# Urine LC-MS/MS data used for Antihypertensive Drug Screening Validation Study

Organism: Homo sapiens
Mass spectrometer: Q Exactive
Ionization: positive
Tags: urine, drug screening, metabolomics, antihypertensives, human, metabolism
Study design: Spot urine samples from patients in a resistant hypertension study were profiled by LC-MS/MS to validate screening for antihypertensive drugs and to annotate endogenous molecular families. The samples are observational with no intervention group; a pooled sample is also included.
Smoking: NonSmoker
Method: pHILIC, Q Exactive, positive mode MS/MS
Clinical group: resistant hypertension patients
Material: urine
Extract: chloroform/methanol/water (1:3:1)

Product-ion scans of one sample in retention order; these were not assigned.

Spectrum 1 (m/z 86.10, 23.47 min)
58.0655:17% | 59.9671:2% | 69.0699:5% | 70.0655:4% | 86.0960:100%

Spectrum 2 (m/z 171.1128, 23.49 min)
55.0546:7% | 57.0573:10% | 72.0446:20% | 72.0804:11% | 83.0858:3% | 84.0809:10% | 86.0960:3% | 89.0707:7% | 100.1124:9% | 108.0803:12% | 110.0838:2% | 111.0919:8% | 125.1077:100% | 171.1135:85%

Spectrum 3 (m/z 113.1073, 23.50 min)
53.0389:2% | 55.0546:2% | 56.0497:3% | 58.0656:12% | 70.0650:100% | 72.0804:8% | 79.0544:3% | 81.0571:7% | 95.0600:6% | 96.0809:59% | 113.1069:32%

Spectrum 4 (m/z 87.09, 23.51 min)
53.0389:11% | 58.0655:8% | 70.0655:100% | 87.0919:19%

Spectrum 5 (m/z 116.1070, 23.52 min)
55.0547:11% | 56.0578:8% | 70.0655:2% | 72.0810:100% | 73.0840:17% | 74.0964:2% | 75.0998:3% | 98.0960:7% | 116.1066:6%

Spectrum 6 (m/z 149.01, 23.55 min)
59.0493:3% | 62.9294:47% | 73.0643:3% | 107.9867:3% | 121.9654:7% | 123.9819:2% | 125.9977:100%

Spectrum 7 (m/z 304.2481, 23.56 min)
53.0027:6% | 55.0547:13% | 69.0700:74% | 111.1164:100% | 199.1685:13%

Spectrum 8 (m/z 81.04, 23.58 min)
53.9978:38% | 54.0343:100% | 55.9750:3% | 71.0384:3%

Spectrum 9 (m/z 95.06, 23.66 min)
53.9978:100% | 54.0343:65% | 55.0419:3% | 67.0294:3% | 68.0496:3% | 95.0600:30%

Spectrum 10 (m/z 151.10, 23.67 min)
64.9275:49% | 81.0447:4% | 89.0595:11% | 120.9800:3% | 123.9648:5% | 127.9957:100%

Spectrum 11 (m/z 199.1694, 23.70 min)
53.0026:5% | 55.0547:15% | 69.0699:100% | 71.0492:3% | 83.0858:2% | 107.0194:2% | 111.1163:59% | 158.1549:3%

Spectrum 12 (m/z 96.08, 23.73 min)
55.0547:6% | 79.0545:7% | 80.0498:12% | 81.0571:39% | 96.0809:100%

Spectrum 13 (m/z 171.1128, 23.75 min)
55.0546:3% | 56.0497:3% | 57.0573:11% | 70.0654:2% | 72.0444:23% | 72.0810:4% | 84.0809:7% | 89.0707:8% | 100.1115:7% | 108.0804:12% | 111.0919:3% | 125.1077:100% | 142.0865:3% | 154.0866:3% | 171.1133:82%

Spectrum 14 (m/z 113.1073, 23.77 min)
53.0389:3% | 55.0546:2% | 56.0497:6% | 58.0655:11% | 70.0655:100% | 72.0810:15% | 74.0964:28% | 79.0544:2% | 80.0497:2% | 81.0571:3% | 95.0609:7% | 96.0808:58% | 111.1175:2% | 113.1079:49%

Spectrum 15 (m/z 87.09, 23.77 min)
53.0390:14% | 58.0655:7% | 70.0649:100% | 87.0918:20%

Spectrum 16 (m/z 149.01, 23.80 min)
59.0493:3% | 62.9294:54% | 73.0649:8% | 107.9867:2% | 121.9667:9% | 125.9975:100%

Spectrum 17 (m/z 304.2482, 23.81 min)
53.0027:5% | 55.0547:10% | 69.0700:72% | 111.1163:100% | 199.1683:10%

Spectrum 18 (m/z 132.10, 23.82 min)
70.0650:56% | 72.0810:37% | 88.0754:100% | 114.0911:33% | 132.1024:47%

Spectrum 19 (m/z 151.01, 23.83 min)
64.9274:54% | 81.0447:4% | 87.8820:3% | 89.0596:6% | 123.9649:6% | 127.9955:100% | 134.8210:3% | 151.0114:17%

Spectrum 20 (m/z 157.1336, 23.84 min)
55.0547:3% | 58.0656:8% | 70.0650:47% | 72.0811:8% | 88.0760:8% | 96.0808:30% | 97.0757:4% | 113.1068:100% | 114.0908:10% | 157.1333:9%

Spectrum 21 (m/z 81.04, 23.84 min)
53.9977:34% | 54.0343:100%

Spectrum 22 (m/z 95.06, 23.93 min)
53.9977:100% | 54.0342:71% | 67.0289:2% | 68.0496:5% | 95.0600:25%

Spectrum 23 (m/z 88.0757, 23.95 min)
53.0027:2% | 53.0389:3% | 70.0650:100% | 71.0492:12% | 71.0685:3% | 88.0753:93%

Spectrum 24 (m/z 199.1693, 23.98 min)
53.0023:5% | 55.0543:16% | 55.9945:3% | 69.0700:100% | 83.0851:4% | 86.1111:3% | 111.1165:67% | 158.1549:4% | 159.9451:3% | 191.7927:4% | 195.0715:4%
